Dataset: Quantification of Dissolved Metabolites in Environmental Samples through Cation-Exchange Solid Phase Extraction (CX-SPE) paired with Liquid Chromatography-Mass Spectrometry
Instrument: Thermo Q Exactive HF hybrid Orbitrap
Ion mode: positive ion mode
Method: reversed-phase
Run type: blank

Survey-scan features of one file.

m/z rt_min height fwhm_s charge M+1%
102.034 0.62 1.5e7 1 - -
223.988 0.62 9.6e5 1 - -
214.089 0.63 1.2e8 2 1 11
118.065 0.63 2.1e7 2 1 8
158.027 0.63 7.7e6 2 1 6
111.021 0.63 6.8e6 1 - -
167.013 0.63 6.3e6 3 - -
141.000 0.63 4.5e6 2 - -
154.990 0.63 4.3e6 2 - -
97.992 0.63 3.8e6 1 - -
125.986 0.63 3.0e6 3 - -
139.988 0.63 2.8e6 1 - -
112.018 0.63 2.8e6 1 - -
113.964 0.63 2.3e6 2 - -
173.031 0.63 2.1e6 2 - -
169.977 0.63 1.9e6 1 - -
131.534 0.63 1.2e6 1 - -
141.984 0.63 8.9e5 1 - -
109.522 0.63 8.3e5 1 - -
184.986 0.63 8.2e5 1 - -
215.090 0.63 7.9e5 2 - -
212.074 0.63 7.7e5 2 - -
195.088 0.63 6.7e5 1 - -
132.531 0.63 4.4e5 1 - -
142.939 0.63 1.1e6 2 - -
151.035 0.64 3.5e6 2 1 5
164.921 0.64 2.4e6 2 - -
190.979 0.64 1.5e6 2 - -
216.994 0.64 1.4e6 2 - -
195.013 0.64 1.1e6 2 1 24
128.019 0.64 6.4e5 2 - -
149.953 0.64 5.1e5 2 - -
98.512 0.64 5.1e5 3 - -
172.956 0.64 4.7e5 2 - -
110.009 0.64 4.3e5 2 - -
222.879 0.64 4.1e5 2 - -
152.036 0.64 3.9e5 2 - -
129.052 0.65 1.1e6 4 - -
192.976 0.65 8.3e5 2 1 11
238.976 0.65 7.5e5 2 - -
156.954 0.65 4.6e5 2 - -
185.115 0.65 6.9e5 4 - -
183.965 0.66 2.0e6 2 - -
206.894 0.66 1.2e6 2 - -
278.893 0.66 8.3e5 2 - -
208.891 0.66 7.8e5 2 - -
274.881 0.66 7.0e5 2 - -
400.827 0.66 6.5e5 2 - -
140.068 0.66 6.4e5 3 - -
402.824 0.66 5.9e5 2 - -
276.878 0.66 4.9e5 2 - -
468.815 0.66 4.7e5 2 - -
193.974 0.66 4.7e5 3 - -
346.881 0.66 4.7e5 2 - -
470.812 0.66 4.6e5 2 - -
332.840 0.66 4.1e5 2 - -
334.837 0.66 4.0e5 2 - -
536.803 0.66 3.9e5 2 - -
216.923 0.66 9.9e6 2 1 2
410.856 0.66 1.6e6 2 - -
342.869 0.66 1.3e6 2 - -
478.844 0.66 1.1e6 2 - -
412.853 0.66 1.0e6 2 - -
546.831 0.66 8.7e5 2 - -
157.047 0.66 8.6e5 4 - -
344.866 0.66 8.2e5 2 - -
480.841 0.66 7.2e5 2 - -
414.868 0.66 4.0e5 2 - -
420.885 0.67 4.1e6 2 1 6
352.898 0.67 4.0e6 2 1 4
488.873 0.67 2.8e6 2 1 6
556.860 0.67 2.1e6 1 - -
288.922 0.67 1.9e6 2 - -
624.847 0.67 1.6e6 1 - -
284.910 0.67 1.4e6 2 - -
220.935 0.67 1.4e6 3 - -
692.835 0.67 1.1e6 1 - -
760.822 0.67 8.9e5 1 - -
614.819 0.67 7.3e5 2 - -
548.828 0.67 6.7e5 2 - -
152.029 0.67 6.0e5 4 - -
558.857 0.67 6.0e5 1 - -
682.806 0.67 5.7e5 2 - -
828.810 0.67 5.4e5 1 - -
616.815 0.67 5.1e5 2 - -
626.844 0.67 4.9e5 1 - -
750.794 0.67 4.4e5 2 - -
286.907 0.67 4.4e5 2 - -
319.940 0.67 4.1e5 2 - -
435.104 0.67 3.9e5 2 - -
684.802 0.67 3.9e5 1 - -
226.951 0.67 3.8e7 2 1 3
362.926 0.67 9.4e6 2 1 6
430.914 0.67 8.9e6 2 1 6
158.964 0.67 8.7e6 2 - -
90.977 0.67 6.5e6 2 - -
294.939 0.67 5.1e6 2 1 4
498.901 0.67 5.0e6 2 1 8
566.889 0.67 3.7e6 1 1 7
634.876 0.67 2.2e6 1 - -
445.133 0.67 1.9e6 2 - -
702.864 0.67 1.3e6 1 - -
242.925 0.67 1.2e6 2 - -
770.851 0.67 9.2e5 1 - -
356.909 0.67 8.8e5 2 - -
513.121 0.67 7.8e5 2 - -
424.897 0.67 7.4e5 2 - -
581.108 0.67 6.8e5 1 - -
838.838 0.67 5.6e5 1 - -
492.884 0.67 4.8e5 2 - -
446.888 0.67 4.2e5 1 - -
378.900 0.67 4.2e5 2 - -
649.096 0.67 4.1e5 1 - -
447.904 0.68 4.8e6 1 - -
236.072 0.68 4.8e6 4 1 11
311.929 0.68 3.6e6 1 - -
144.063 0.68 2.0e6 2 - -
369.888 0.68 1.5e6 1 - -
277.098 0.68 1.0e6 3 1 12
233.913 0.68 9.4e5 1 - -
269.957 0.68 8.2e5 1 - -
243.942 0.68 1.3e7 1 - -
260.932 0.68 5.1e6 1 - -
328.919 0.68 3.9e6 1 - -
345.909 0.68 3.6e6 1 - -
396.907 0.68 3.5e6 1 1 27
175.954 0.68 3.1e6 1 - -
185.042 0.68 2.2e6 3 1 6
305.912 0.68 1.2e6 1 - -
133.983 0.68 1.1e6 2 - -
237.925 0.68 5.5e5 1 - -
530.111 0.68 5.3e5 1 - -
165.925 0.68 4.0e5 2 - -
107.967 0.69 2.2e7 2 - -
430.887 0.69 2.4e6 1 - -
420.858 0.69 2.4e6 1 - -
335.880 0.69 2.2e6 1 - -
505.836 0.69 1.9e6 1 - -
590.814 0.69 1.6e6 1 - -
231.116 0.69 1.3e6 3 1 10
174.011 0.69 1.2e6 3 - -
250.903 0.69 1.1e6 1 - -
123.941 0.69 8.6e5 2 - -
337.877 0.69 7.2e5 1 - -
422.855 0.69 7.0e5 1 - -
148.993 0.69 5.2e5 2 - -
252.900 0.69 4.0e5 1 - -
277.922 0.69 1.9e7 1 - -
362.899 0.69 1.8e7 1 - -
447.877 0.69 1.2e7 1 - -
122.081 0.69 1.2e7 2 1 4
377.146 0.69 1.1e7 3 - -
192.944 0.69 1.1e7 1 - -
144.982 0.69 9.1e6 2 1 4
532.855 0.69 7.9e6 1 - -
462.123 0.69 4.8e6 2 - -
617.832 0.69 4.6e6 1 - -
547.101 0.69 3.1e6 2 - -
702.810 0.69 2.8e6 1 - -
787.788 0.69 1.9e6 1 - -
632.079 0.69 1.6e6 2 - -
378.873 0.69 1.5e6 1 - -
376.142 0.69 1.5e6 3 - -
441.860 0.69 1.5e6 2 - -
293.896 0.69 1.3e6 1 - -
872.765 0.69 1.3e6 1 - -
463.851 0.69 1.1e6 1 - -
356.883 0.69 1.1e6 2 - -
717.056 0.69 1.1e6 1 - -
526.838 0.69 8.3e5 2 - -
548.829 0.69 8.1e5 1 - -
802.034 0.69 8.0e5 1 - -
611.815 0.69 7.9e5 1 - -
203.053 0.69 7.3e5 3 - -
461.120 0.69 5.6e5 2 - -
633.806 0.69 5.5e5 1 - -
208.918 0.69 5.1e5 1 - -
334.876 0.69 5.0e5 1 - -
249.898 0.69 4.9e5 2 - -
696.793 0.69 4.7e5 1 - -
343.966 0.69 4.6e5 1 - -
364.904 0.69 4.5e5 1 - -
123.965 0.69 4.4e5 2 - -
103.956 0.69 4.3e5 2 - -
233.971 0.69 4.2e5 1 - -
419.853 0.69 4.1e5 1 - -
258.989 0.69 4.1e5 2 - -
106.087 0.70 2.7e6 2 1 4
104.071 0.70 8.4e5 2 - -
312.932 0.70 6.9e5 2 - -
271.905 0.70 6.3e5 2 - -
365.105 0.70 4.8e5 4 1 14
372.190 0.70 5.9e6 3 - -
93.022 0.70 1.4e6 5 - -
130.047 0.70 1.3e6 3 - -
371.187 0.70 8.0e5 3 - -
136.022 0.70 6.2e5 11 - -
195.088 0.70 5.0e5 2 - -
275.991 0.70 4.5e5 2 - -
201.976 0.70 3.9e5 2 - -
